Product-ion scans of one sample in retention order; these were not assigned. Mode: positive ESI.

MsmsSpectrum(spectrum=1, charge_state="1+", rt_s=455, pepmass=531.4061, mz=[104.107,184.074,185.077,186.078], intensity=[3.18,100.00,38.53,29.74])

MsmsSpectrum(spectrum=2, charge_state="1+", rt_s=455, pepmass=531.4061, mz=[184.009,184.994,185.993,511.516,512.435,513.373,513.983], intensity=[88.87,39.58,27.88,4.77,7.73,100.00,3.55])

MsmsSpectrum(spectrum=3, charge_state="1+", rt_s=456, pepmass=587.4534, mz=[144.165,162.073,239.984,242.241,265.043,285.202,311.683,346.369,379.345,416.509,466.337,481.368,482.307,483.346,492.854,500.286,511.409,517.453,526.731,527.569,529.336,539.022,551.367,557.349,567.313,569.368,570.047,579.047], intensity=[3.30,5.44,6.26,7.28,4.50,3.62,3.52,30.83,3.49,7.94,7.32,11.66,8.73,13.50,3.13,3.33,3.98,5.32,9.38,5.17,83.40,3.17,13.02,4.34,27.37,100.00,7.30,18.71])

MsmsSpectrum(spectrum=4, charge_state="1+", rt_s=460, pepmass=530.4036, mz=[184.061,185.035,512.399], intensity=[100.00,26.54,97.56])

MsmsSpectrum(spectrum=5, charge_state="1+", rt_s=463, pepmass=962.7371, mz=[231.085,233.050,247.146,289.147,291.116,309.137,347.068,349.262,367.227,404.713,405.354,407.111,425.156,462.494,463.363,465.332,483.287,521.256,541.345,581.358,599.422,639.244,697.534,943.689,944.350,945.448], intensity=[28.17,17.75,3.89,12.52,15.91,4.49,14.71,8.52,4.65,3.03,6.87,13.27,4.63,3.24,3.81,5.96,9.00,3.89,6.03,4.06,5.88,5.22,3.00,8.72,7.61,100.00])

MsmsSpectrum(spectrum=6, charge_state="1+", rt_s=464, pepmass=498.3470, mz=[104.065,184.023,185.013,186.018,478.352,479.359,480.324], intensity=[8.14,21.55,9.23,5.99,3.47,16.58,100.00])

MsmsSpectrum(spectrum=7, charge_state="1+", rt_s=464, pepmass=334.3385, mz=[91.110,92.003,240.192,241.216], intensity=[14.04,7.05,39.96,100.00])

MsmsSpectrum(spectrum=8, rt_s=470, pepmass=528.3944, mz=[104.107,184.074,510.383,528.396], intensity=[45.09,100.00,9.03,44.19])

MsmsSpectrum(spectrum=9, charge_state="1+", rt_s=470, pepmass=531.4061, mz=[104.107,105.111,184.074,185.078,186.078,513.396,531.407], intensity=[45.75,13.84,100.00,35.18,26.29,8.87,25.22])

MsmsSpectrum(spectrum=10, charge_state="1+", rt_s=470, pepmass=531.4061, mz=[184.028,185.020,186.003,511.403,512.435,513.403], intensity=[27.93,12.09,7.40,3.65,28.03,100.00])

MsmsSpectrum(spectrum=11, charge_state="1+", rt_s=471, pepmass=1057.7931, mz=[104.107,184.074,185.078,511.391,529.401,530.405], intensity=[56.64,84.81,3.17,14.64,100.00,19.48])

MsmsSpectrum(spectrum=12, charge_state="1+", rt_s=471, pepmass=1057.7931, mz=[511.406,528.581,529.617,543.420,632.420], intensity=[15.66,6.73,100.00,5.44,22.74])

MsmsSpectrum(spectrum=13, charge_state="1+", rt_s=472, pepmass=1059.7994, mz=[104.107,105.110,184.074,185.078,186.078,511.390,512.394,513.397,529.401,530.404,531.407], intensity=[69.38,11.68,100.00,16.80,5.86,6.82,9.14,5.53,46.68,68.31,37.18])

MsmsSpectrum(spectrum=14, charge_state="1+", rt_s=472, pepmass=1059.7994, mz=[511.378,512.408,513.381,529.393,530.394,531.380,543.429,544.418,632.489,633.481,634.482], intensity=[13.78,15.11,4.14,90.67,100.00,28.86,5.68,7.72,19.43,32.40,9.25])

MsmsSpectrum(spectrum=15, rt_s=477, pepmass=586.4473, mz=[184.184,229.181,283.268,284.333,285.355,373.412,401.424,418.420,419.211,422.338,449.266,482.293,499.502,524.541,528.407,563.529,567.353,568.292,569.366,577.230,577.948], intensity=[3.59,13.33,50.20,7.95,4.16,4.24,3.81,4.06,5.32,3.48,3.23,3.78,3.36,3.08,100.00,3.53,4.63,3.67,28.17,18.71,9.58])

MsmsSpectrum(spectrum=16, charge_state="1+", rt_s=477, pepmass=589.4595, mz=[383.224,474.551,529.491,530.327,531.447,571.363,572.314,573.273], intensity=[4.90,3.81,5.70,16.94,100.00,11.54,6.82,4.23])

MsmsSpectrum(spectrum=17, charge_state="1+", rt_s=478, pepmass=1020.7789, mz=[230.981,233.138,288.136,289.091,291.101,345.938,347.117,349.048,367.219,405.180,407.298,425.243,465.314,483.429,492.412,521.527,523.403,541.322,579.202,581.362,657.530,715.507,959.583,968.325,1001.299,1002.307,1003.016,1003.676], intensity=[49.68,12.21,8.28,26.42,13.04,4.62,21.30,20.86,10.35,17.77,22.24,8.18,13.60,4.65,4.91,3.93,5.83,12.21,11.19,10.30,6.34,4.47,4.73,3.80,8.24,26.66,20.73,100.00])

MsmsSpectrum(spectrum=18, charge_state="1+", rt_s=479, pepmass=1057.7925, mz=[104.107,105.111,184.074,185.078,258.111,511.390,512.394,529.401,530.405], intensity=[72.90,7.06,100.00,11.37,3.56,11.74,10.00,78.66,73.88])

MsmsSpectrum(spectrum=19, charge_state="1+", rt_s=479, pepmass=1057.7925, mz=[511.363,512.443,529.384,530.382,543.426,544.460,632.455,633.489], intensity=[17.83,12.56,100.00,65.97,6.19,4.32,24.04,23.40])

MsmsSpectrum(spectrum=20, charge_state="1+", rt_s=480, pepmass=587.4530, mz=[215.112,285.295,300.346,316.300,316.930,487.475,501.542,525.258,526.421,529.553,530.425,542.368,544.282,552.830,570.632,571.400,579.430], intensity=[3.81,3.45,3.26,4.72,3.60,11.79,3.31,33.64,3.07,20.04,100.00,3.22,3.58,4.61,8.65,14.51,11.00])

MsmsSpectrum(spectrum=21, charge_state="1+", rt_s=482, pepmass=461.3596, mz=[105.134,127.080,149.065,226.198,232.108,257.199,265.251,281.262,284.313,295.344,307.315,328.314,336.376,339.328,340.353,341.657,343.084,347.320,358.419,361.286,362.212,372.353,413.453,425.115,427.386,442.652,443.409,444.477], intensity=[17.24,6.67,40.16,11.71,15.81,30.27,9.12,17.91,5.96,9.74,7.75,27.69,20.76,66.36,8.13,6.50,12.55,6.84,6.82,43.87,15.70,7.40,9.31,6.69,8.62,39.16,100.00,13.53])

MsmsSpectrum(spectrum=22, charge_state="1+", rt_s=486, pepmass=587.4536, mz=[139.005,184.081,198.043,311.341,316.071,393.272,418.256,464.272,499.421,511.412,527.001,529.383,532.226,543.925,569.507,570.436,575.970,587.451], intensity=[3.42,36.21,11.87,4.15,13.11,4.11,6.66,4.16,3.07,3.72,8.15,100.00,3.87,3.01,3.64,4.10,16.99,8.45])

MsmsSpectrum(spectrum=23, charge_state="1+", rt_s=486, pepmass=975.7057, mz=[346.256,347.287,348.253,469.343,470.333,471.367,487.279,488.337,489.335], intensity=[16.14,15.84,9.67,13.16,19.31,13.78,74.51,100.00,77.00])

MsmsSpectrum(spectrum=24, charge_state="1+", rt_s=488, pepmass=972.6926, mz=[345.244,346.291,468.275,469.401,486.287,487.314], intensity=[14.90,10.15,18.80,18.75,100.00,99.66])

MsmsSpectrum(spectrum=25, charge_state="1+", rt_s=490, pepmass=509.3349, mz=[184.074,346.335,448.283,466.294], intensity=[4.35,6.31,11.65,100.00])

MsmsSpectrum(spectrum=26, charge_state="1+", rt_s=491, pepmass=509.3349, mz=[447.669,448.313,448.914,453.350,465.416,466.362,491.319], intensity=[4.62,98.00,4.55,4.63,3.72,100.00,16.74])

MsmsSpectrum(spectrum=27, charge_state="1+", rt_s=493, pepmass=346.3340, mz=[83.112,84.110,85.082,107.130,109.104,111.115,116.142,121.063,123.083,133.124,135.091,147.069,149.102,151.130,159.177,163.116,176.206,187.217,192.151,195.214,209.100,247.074,252.124,254.313,271.336,272.288,310.351,329.334], intensity=[16.16,10.52,9.15,12.40,11.58,11.05,10.96,28.20,14.32,8.82,41.89,11.35,20.37,7.83,7.40,9.55,7.84,14.65,7.81,8.56,11.33,14.54,20.75,52.64,9.23,100.00,13.95,7.59])

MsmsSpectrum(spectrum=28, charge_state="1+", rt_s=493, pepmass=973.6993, mz=[283.223,347.311,415.197,469.394,470.344,486.372,487.366,488.343,489.316,675.264,913.591,956.514,957.688], intensity=[77.25,10.24,3.11,13.12,13.04,6.07,81.59,100.00,4.65,4.59,7.15,8.18,71.29])

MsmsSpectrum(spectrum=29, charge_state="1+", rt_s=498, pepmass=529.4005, mz=[104.107,105.110,184.074,185.078,347.337,469.258,512.395], intensity=[56.74,13.73,100.00,26.00,3.71,6.23,11.44])

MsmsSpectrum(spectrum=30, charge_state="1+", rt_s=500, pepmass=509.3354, mz=[448.311,453.299,466.327,491.309], intensity=[100.00,3.84,95.17,17.96])

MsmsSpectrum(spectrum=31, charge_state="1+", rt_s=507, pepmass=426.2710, mz=[105.070,106.073,107.077,226.133,252.148,302.164,303.166,330.195,331.199], intensity=[100.00,66.36,10.36,3.18,3.47,3.07,4.87,4.47,6.93])

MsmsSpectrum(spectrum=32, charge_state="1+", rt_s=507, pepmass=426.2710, mz=[105.040,106.051,225.134,226.124,227.102,301.197,302.192,303.187,330.195,331.190], intensity=[10.34,8.59,16.55,37.11,15.61,18.69,96.14,100.00,5.90,9.08])

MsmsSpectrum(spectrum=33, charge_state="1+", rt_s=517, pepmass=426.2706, mz=[105.070,106.073,107.077,127.010,226.132,276.917,303.166,330.194,331.198,333.104,379.189,391.211,409.309,418.659], intensity=[100.00,63.62,14.23,3.20,3.74,3.27,7.04,3.43,13.55,3.06,3.08,3.32,3.15,3.02])

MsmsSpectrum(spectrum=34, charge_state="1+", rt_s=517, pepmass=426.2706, mz=[105.091,106.061,225.148,226.099,227.156,301.123,302.168,303.134,330.200,331.259], intensity=[7.28,7.14,11.07,34.28,13.76,18.54,70.51,100.00,4.93,6.90])

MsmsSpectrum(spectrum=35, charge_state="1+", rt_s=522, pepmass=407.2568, mz=[109.071,126.960,164.991,169.068,183.018,225.205,281.269,392.215], intensity=[16.76,73.49,100.00,8.90,27.54,10.24,10.78,4.68])

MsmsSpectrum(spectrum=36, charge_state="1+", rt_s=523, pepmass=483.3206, mz=[135.088,137.053,171.135,227.127,262.240,283.129,284.181,329.253,347.097,360.383,369.390,371.147,376.327,377.345,378.006,383.887,398.110,400.258,421.350,422.325,423.237,425.163,425.944,445.543,447.276,465.172,466.293,474.388], intensity=[10.00,8.22,37.92,94.24,13.27,15.92,7.39,9.83,8.81,9.73,9.25,8.06,41.11,21.36,9.70,9.95,7.09,7.12,7.40,24.00,38.82,27.12,7.10,7.57,7.26,37.55,100.00,7.62])

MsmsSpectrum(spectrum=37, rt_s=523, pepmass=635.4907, mz=[173.094,175.183,199.150,227.183,228.187,231.241,233.121,255.284,289.306,291.263,309.242,326.885,327.720,347.199,385.848,405.410,414.791,443.887,463.314,466.407,521.345,540.692,617.467,618.557,623.613,627.056], intensity=[100.00,11.47,8.89,81.45,30.35,37.01,24.45,11.34,23.34,15.73,9.53,18.24,35.62,19.81,8.70,15.17,14.14,9.89,13.73,20.98,11.52,17.88,12.24,14.00,58.84,10.75])

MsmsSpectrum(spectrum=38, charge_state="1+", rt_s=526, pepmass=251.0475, mz=[98.125,105.065,132.088,133.096,139.070,145.085,149.113,151.079,152.968,155.013,167.139,169.099,175.018,177.131,187.238,191.154,193.173,195.184,197.181,205.222,207.191,208.225,209.105,209.923,215.178,221.217,232.083,234.150], intensity=[8.19,36.16,25.78,9.93,9.25,16.33,17.07,8.39,8.65,24.21,54.54,16.39,8.64,34.03,25.76,40.67,49.24,20.67,9.41,66.65,34.45,20.56,100.00,85.50,95.36,11.96,30.37,21.74])

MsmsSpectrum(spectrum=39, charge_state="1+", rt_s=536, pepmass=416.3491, mz=[120.148,245.274,249.244,275.966,283.172,289.302,295.229,300.091,321.381,327.992,330.149,334.225,354.201,356.197,358.014,359.067,360.133,379.694,381.193,384.290,398.347,399.252], intensity=[4.90,3.26,7.11,3.62,5.94,4.27,7.21,3.02,3.81,5.69,4.60,4.68,6.76,16.63,8.36,5.59,4.75,12.60,100.00,3.07,27.76,22.57])

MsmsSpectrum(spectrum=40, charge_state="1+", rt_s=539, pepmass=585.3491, mz=[227.111,228.131,286.728,301.192,335.196,371.214,372.267,386.299,418.178,433.186,435.272,452.074,459.215,460.308,465.363,467.268,491.171,493.686,511.243,524.313,525.492,527.380,539.191,549.513,552.600,567.315,568.445,576.900], intensity=[41.99,13.98,6.87,12.29,14.95,45.09,20.06,21.14,29.52,10.24,7.17,8.79,9.63,10.50,8.84,9.20,12.51,7.73,10.69,26.76,7.70,22.47,10.52,12.52,7.34,45.58,100.00,8.02])

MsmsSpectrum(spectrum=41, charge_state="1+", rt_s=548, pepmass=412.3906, mz=[131.986,160.115,175.130,209.108,234.246,275.997,277.070,294.929,298.002,305.146,307.346,318.919,326.761,327.390,328.670,331.247,341.213,350.857,352.075,354.217,355.192,356.349,369.381,370.383,371.069,384.369,394.241,395.246], intensity=[14.22,9.53,14.81,12.17,9.86,8.97,20.28,9.59,17.75,17.90,23.91,11.17,10.29,13.76,15.01,13.27,9.85,9.63,29.79,14.72,14.09,14.34,19.41,34.33,9.17,12.04,100.00,93.31])

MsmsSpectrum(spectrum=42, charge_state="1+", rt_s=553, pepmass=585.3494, mz=[239.233,267.222,317.341,345.221,371.406,372.360,434.906,440.311,449.128,452.709,462.917,471.064,487.543,492.571,500.245,525.318,526.596,527.519,535.232,547.371,549.489,556.196,564.230,567.394,568.414,570.133,574.069,576.742], intensity=[13.27,7.70,10.16,9.13,23.07,13.87,16.04,7.46,14.94,7.84,6.74,26.20,13.05,6.85,9.06,11.41,29.52,10.10,9.47,12.44,18.14,14.21,11.11,40.36,100.00,12.84,34.06,27.54])

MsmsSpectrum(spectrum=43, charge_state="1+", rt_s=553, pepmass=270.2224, mz=[269.211,269.248,270.047,270.098,270.129,270.198,270.223,270.251,270.280,270.318], intensity=[4.10,24.91,1.57,0.79,3.61,2.13,100.00,15.62,6.63,1.34])

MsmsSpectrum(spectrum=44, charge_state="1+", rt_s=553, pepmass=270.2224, mz=[71.093,83.066,128.130,138.831,144.086,155.057,167.183,177.149,178.078,197.112,199.058,199.998,211.184,212.046,224.198,225.258,226.042,229.101,234.190,235.222,250.174,251.152,252.108,253.217,253.870], intensity=[3.65,5.18,3.96,5.65,6.56,5.41,4.72,15.67,16.58,10.35,5.85,6.23,7.81,17.04,5.61,13.39,29.66,3.29,20.50,17.93,6.90,12.19,71.39,100.00,8.13])

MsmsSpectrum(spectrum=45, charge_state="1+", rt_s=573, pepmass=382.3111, mz=[120.077,150.139,173.146,186.025,203.191,231.205,235.166,245.269,262.163,265.259,267.283,270.167,283.306,284.270,300.236,301.316,322.158,323.176,324.288,325.229,326.292,327.242,338.190,341.166,350.312,352.391,364.312,365.339], intensity=[7.75,8.70,31.10,14.28,6.84,6.60,7.05,7.09,6.19,9.56,12.32,8.39,6.86,9.95,100.00,6.23,78.61,20.72,5.98,6.82,10.23,46.34,10.59,54.20,23.18,20.10,76.56,99.12])

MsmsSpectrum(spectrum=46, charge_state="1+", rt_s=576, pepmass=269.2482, mz=[95.102,127.093,135.126,141.043,153.105,205.251,209.152,210.267,213.197,223.271,227.124,239.115,240.768,251.202,252.233], intensity=[6.54,13.07,7.10,5.08,5.52,9.89,10.67,21.33,22.73,10.85,7.85,6.88,3.76,100.00,24.93])

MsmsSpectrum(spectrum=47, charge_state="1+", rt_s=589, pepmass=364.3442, mz=[253.268,254.244,270.247,271.267,272.232,289.158,290.265,345.353,346.317,347.276], intensity=[4.88,30.98,3.41,30.00,100.00,3.96,67.53,20.81,71.00,9.83])

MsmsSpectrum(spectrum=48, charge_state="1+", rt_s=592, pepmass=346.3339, mz=[97.119,121.084,129.086,135.057,136.051,149.094,172.164,253.255,254.245,271.294,272.302,290.217,328.387], intensity=[4.71,5.63,4.12,9.43,5.78,4.61,6.10,9.85,41.50,19.26,100.00,15.09,7.87])

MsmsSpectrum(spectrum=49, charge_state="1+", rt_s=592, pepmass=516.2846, mz=[105.070,328.255,346.265,402.292,516.282], intensity=[3.28,100.00,55.03,50.05,5.96])

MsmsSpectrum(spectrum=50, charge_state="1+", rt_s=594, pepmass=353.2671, mz=[109.102,130.991,171.027,174.909,180.086,290.823,324.753,336.078,343.228,353.265], intensity=[4.23,3.38,3.83,3.40,3.34,3.51,3.73,3.91,3.83,100.00])

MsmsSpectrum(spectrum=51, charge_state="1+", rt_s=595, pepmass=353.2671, mz=[95.115,97.094,133.026,137.116,158.888,165.156,171.112,198.092,201.182,202.948,205.185,211.256,223.108,225.038,255.298,268.859,271.315,275.292,279.246,292.966,299.178,312.286,317.307,318.119,321.153,325.403,335.287,336.363], intensity=[9.23,6.37,8.11,8.34,7.61,10.30,10.47,6.98,7.35,6.29,7.18,7.23,9.56,6.70,9.50,6.17,11.23,18.68,29.76,11.57,6.90,12.30,44.36,7.38,13.82,6.39,100.00,7.95])

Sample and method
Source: Homo sapiens
Mass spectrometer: LTQ Orbitrap Velos
Material: cells
Treatment: mock infection
Strain: HEK293T-ACE2
Project: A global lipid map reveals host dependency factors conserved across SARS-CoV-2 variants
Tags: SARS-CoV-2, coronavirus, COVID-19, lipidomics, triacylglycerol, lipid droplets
